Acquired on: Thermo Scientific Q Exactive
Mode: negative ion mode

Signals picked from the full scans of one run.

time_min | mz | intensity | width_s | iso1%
3.01 | 113.024 | 8.5e4 | 32 | -
3.01 | 158.127 | 7.4e4 | 9 | -
3.01 | 212.929 | 4.6e4 | 12 | -
3.01 | 132.868 | 3.9e4 | 18 | -
3.02 | 250.982 | 3.3e5 | 15 | -
3.02 | 194.906 | 2.7e5 | 20 | -
3.02 | 286.912 | 2.7e5 | 15 | -
3.02 | 252.884 | 2.5e5 | 16 | -
3.02 | 254.882 | 2.4e5 | 16 | -
3.02 | 288.909 | 1.0e5 | 15 | -
3.02 | 76.959 | 7.0e4 | 26 | -
3.02 | 294.931 | 4.5e4 | 16 | -
3.02 | 195.906 | 4.0e4 | 16 | -
3.02 | 287.912 | 3.8e4 | 15 | -
3.03 | 232.925 | 2.3e5 | 18 | -
3.03 | 166.984 | 1.5e5 | 22 | -
3.03 | 196.994 | 1.1e5 | 25 | -
3.03 | 189.861 | 8.2e4 | 15 | -
3.03 | 236.953 | 5.1e4 | 19 | -
3.03 | 217.003 | 4.7e4 | 15 | -
3.03 | 296.929 | 4.2e4 | 16 | -
3.04 | 233.924 | 3.9e4 | 13 | -
3.04 | 134.918 | 3.5e4 | 25 | -
3.06 | 74.024 | 7.6e4 | 42 | -
3.06 | 123.902 | 7.0e4 | 24 | -
3.07 | 116.973 | 2.6e5 | 22 | -
3.07 | 191.859 | 5.2e4 | 15 | -
3.08 | 332.860 | 3.6e4 | 16 | -
3.09 | 96.977 | 1.7e5 | 53 | -
3.09 | 118.970 | 8.3e4 | 20 | -
3.09 | 94.951 | 6.6e4 | 15 | -
3.10 | 154.948 | 2.3e5 | 25 | -
3.10 | 130.061 | 1.2e5 | 27 | -
3.10 | 117.075 | 8.0e4 | 27 | -
3.10 | 198.892 | 6.2e4 | 17 | -
3.10 | 136.052 | 4.3e4 | 25 | -
3.11 | 172.958 | 3.6e5 | 26 | -
3.11 | 235.954 | 3.3e5 | 19 | -
3.11 | 167.066 | 2.1e5 | 35 | -
3.11 | 278.001 | 6.4e4 | 19 | -
3.11 | 313.931 | 4.9e4 | 13 | -
3.11 | 330.862 | 3.4e4 | 15 | -
3.12 | 156.991 | 1.0e5 | 25 | -
3.13 | 158.124 | 2.6e5 | 4 | -
3.13 | 99.047 | 4.6e4 | 27 | -
3.13 | 200.889 | 4.3e4 | 16 | -
3.13 | 130.034 | 3.9e4 | 52 | -
3.14 | 116.035 | 4.3e4 | 47 | -
3.14 | 97.041 | 3.7e4 | 30 | -
3.15 | 173.957 | 4.3e4 | 18 | -
3.16 | 138.876 | 1.2e5 | 4 | -
3.16 | 88.978 | 3.5e4 | 19 | -
3.17 | 95.010 | 6.2e4 | 5 | -
3.17 | 176.984 | 5.9e4 | 26 | -
3.17 | 159.129 | 3.5e4 | 4 | -
3.18 | 179.038 | 3.5e5 | 44 | -
3.19 | 142.996 | 3.8e4 | 19 | -
3.20 | 138.876 | 9.8e4 | 8 | -
3.20 | 107.036 | 3.8e4 | 22 | -
3.21 | 95.980 | 2.3e5 | 54 | -
3.21 | 113.022 | 1.3e5 | 17 | -
3.21 | 241.073 | 7.6e4 | 35 | -
3.21 | 96.985 | 4.0e4 | 40 | -
3.22 | 71.013 | 1.2e5 | 3 | -
3.22 | 181.009 | 6.1e4 | 17 | -
3.23 | 108.996 | 2.7e5 | 23 | -
3.23 | 157.999 | 1.9e5 | 4 | -
3.23 | 95.010 | 7.5e4 | 8 | -
3.23 | 72.009 | 6.5e4 | 84 | -
3.23 | 100.986 | 5.9e4 | 20 | -
3.23 | 180.926 | 5.2e4 | 16 | -
3.23 | 132.921 | 4.3e4 | 22 | -
3.23 | 232.979 | 4.0e4 | 25 | -
3.24 | 169.017 | 6.9e4 | 27 | -
3.24 | 156.965 | 5.6e4 | 18 | -
3.25 | 82.041 | 4.0e4 | 42 | -
3.26 | 94.951 | 7.4e4 | 19 | -
3.26 | 143.990 | 6.8e4 | 5 | -
3.28 | 157.053 | 1.5e5 | 7 | -
3.28 | 144.100 | 9.3e4 | 5 | -
3.28 | 128.045 | 3.7e4 | 7 | -
3.30 | 94.951 | 6.6e4 | 3 | -
3.30 | 85.974 | 3.7e4 | 33 | -
3.31 | 115.040 | 4.2e5 | 13 | -
3.31 | 163.040 | 4.0e5 | 21 | -
3.32 | 190.087 | 1.8e5 | 18 | 16
3.32 | 156.046 | 1.3e5 | 25 | -
3.32 | 122.025 | 6.5e4 | 26 | -
3.32 | 87.003 | 3.9e4 | 20 | -
3.33 | 157.053 | 2.0e5 | 3 | -
3.33 | 95.010 | 6.3e4 | 11 | -
3.34 | 159.058 | 2.7e5 | 27 | -
3.34 | 159.128 | 9.2e4 | 11 | -
3.34 | 177.906 | 3.6e4 | 60 | -
3.35 | 188.018 | 1.0e5 | 22 | -
3.36 | 188.035 | 6.6e4 | 29 | -
3.36 | 164.043 | 4.0e4 | 17 | -
3.37 | 159.128 | 1.0e5 | 17 | -
3.37 | 149.055 | 8.5e4 | 44 | -
3.37 | 95.010 | 6.0e4 | 5 | -
3.38 | 218.082 | 8.7e4 | 23 | -
3.38 | 361.065 | 6.2e4 | 12 | -
3.38 | 130.114 | 3.9e4 | 27 | -
3.39 | 176.072 | 2.8e5 | 25 | 11
3.39 | 118.041 | 1.6e5 | 82 | -
3.39 | 156.065 | 1.5e5 | 24 | -
3.39 | 86.025 | 1.1e5 | 172 | -
3.39 | 234.981 | 9.5e4 | 182 | -
3.39 | 107.036 | 3.8e4 | 6 | -
3.39 | 225.026 | 3.8e4 | 34 | -
3.40 | 132.045 | 1.4e5 | 51 | -
3.40 | 165.040 | 8.6e4 | 2 | -
3.40 | 120.987 | 3.4e4 | 70 | -
3.41 | 158.038 | 8.1e4 | 14 | -
3.42 | 293.179 | 1.1e5 | 10 | -
3.42 | 215.083 | 7.8e4 | 22 | -
3.42 | 169.041 | 6.6e4 | 43 | -
3.42 | 146.050 | 3.5e4 | 21 | -
3.43 | 72.993 | 5.3e4 | 49 | -
3.44 | 116.080 | 7.5e4 | 136 | -
3.44 | 131.037 | 3.8e4 | 26 | -
3.44 | 388.878 | 3.8e4 | 45 | -
3.45 | 248.998 | 8.1e4 | 15 | -
3.46 | 283.416 | 5.2e4 | 8 | -
3.47 | 169.077 | 9.2e4 | 24 | -
3.47 | 74.024 | 5.4e4 | 11 | -
3.48 | 200.047 | 6.6e4 | 39 | -
3.48 | 313.909 | 5.2e4 | 42 | -
3.49 | 115.040 | 3.5e5 | 7 | -
3.49 | 257.240 | 7.6e4 | 5 | -
3.49 | 225.140 | 3.7e4 | 30 | -
3.50 | 159.001 | 9.0e4 | 12 | -
3.50 | 311.912 | 6.4e4 | 41 | -
3.50 | 299.202 | 4.1e4 | 25 | -
3.52 | 144.101 | 1.7e5 | 7 | -
3.52 | 283.416 | 7.0e4 | 11 | -
3.52 | 297.104 | 4.5e4 | 17 | -
3.52 | 188.952 | 4.4e4 | 17 | -
3.52 | 87.003 | 4.0e4 | 7 | -
3.53 | 309.280 | 4.1e4 | 43 | -
3.54 | 311.296 | 9.6e4 | 28 | -
3.54 | 120.045 | 7.1e4 | 24 | -
3.54 | 122.025 | 4.6e4 | 7 | -
3.54 | 128.045 | 3.9e4 | 21 | -
3.56 | 312.909 | 2.1e5 | 41 | -
3.56 | 267.233 | 1.9e5 | 36 | 19
3.56 | 283.112 | 6.9e4 | 15 | -
3.56 | 257.925 | 6.0e4 | 39 | -
3.56 | 259.921 | 4.0e4 | 36 | -
3.57 | 279.233 | 3.6e5 | 22 | 19
3.57 | 92.051 | 1.3e5 | 13 | -
3.57 | 146.061 | 1.2e5 | 18 | -
3.57 | 442.333 | 6.4e4 | 15 | -
3.57 | 211.036 | 6.3e4 | 25 | -
3.58 | 164.035 | 2.5e5 | 16 | -
3.58 | 157.053 | 1.4e5 | 11 | -
3.58 | 414.302 | 8.1e4 | 11 | 29
3.58 | 180.030 | 5.1e4 | 28 | -
3.59 | 221.082 | 1.9e5 | 16 | 13
3.59 | 447.135 | 6.3e4 | 15 | -
3.59 | 425.364 | 3.7e4 | 19 | -
3.59 | 247.120 | 3.5e4 | 38 | -
3.60 | 143.991 | 1.2e5 | 4 | -
3.60 | 94.951 | 4.6e4 | 4 | -
3.61 | 181.018 | 9.1e4 | 31 | -
3.61 | 137.987 | 7.6e4 | 20 | -
3.62 | 264.009 | 1.5e5 | 14 | -
3.62 | 314.130 | 6.3e4 | 24 | -
3.63 | 120.057 | 3.9e4 | 57 | -
3.64 | 144.101 | 1.1e5 | 12 | -
3.64 | 283.419 | 6.4e4 | 10 | -
3.64 | 159.129 | 5.3e4 | 11 | -
3.65 | 118.005 | 5.0e4 | 93 | -
3.65 | 297.280 | 4.3e4 | 41 | -
3.67 | 255.102 | 1.3e5 | 10 | -
3.68 | 74.024 | 4.0e4 | 4 | -
3.69 | 270.252 | 7.4e4 | 38 | -
3.70 | 143.991 | 6.7e4 | 7 | -
3.70 | 283.113 | 3.9e4 | 20 | -
3.72 | 269.249 | 4.2e5 | 37 | -
3.72 | 101.024 | 3.3e5 | 30 | -
3.72 | 106.041 | 3.1e5 | 7 | -
3.72 | 257.240 | 1.6e5 | 7 | -
3.72 | 314.906 | 8.4e4 | 42 | -
3.72 | 105.046 | 4.5e4 | 46 | -
3.73 | 183.066 | 6.8e4 | 35 | -
3.74 | 118.030 | 1.4e5 | 35 | -
3.74 | 74.024 | 4.3e4 | 3 | -
3.76 | 214.055 | 9.3e4 | 23 | -
3.76 | 315.254 | 7.9e4 | 21 | 24
3.76 | 329.153 | 5.6e4 | 18 | -
3.77 | 255.104 | 1.4e5 | 7 | -
3.77 | 236.106 | 8.3e4 | 19 | -
3.77 | 221.155 | 6.8e4 | 30 | -
3.77 | 74.024 | 4.0e4 | 27 | -
3.78 | 257.240 | 1.6e5 | 3 | -
3.78 | 239.202 | 1.1e5 | 32 | 22
3.78 | 276.932 | 8.5e4 | 42 | -
3.78 | 182.989 | 4.2e4 | 39 | -
3.78 | 136.017 | 3.6e4 | 52 | -
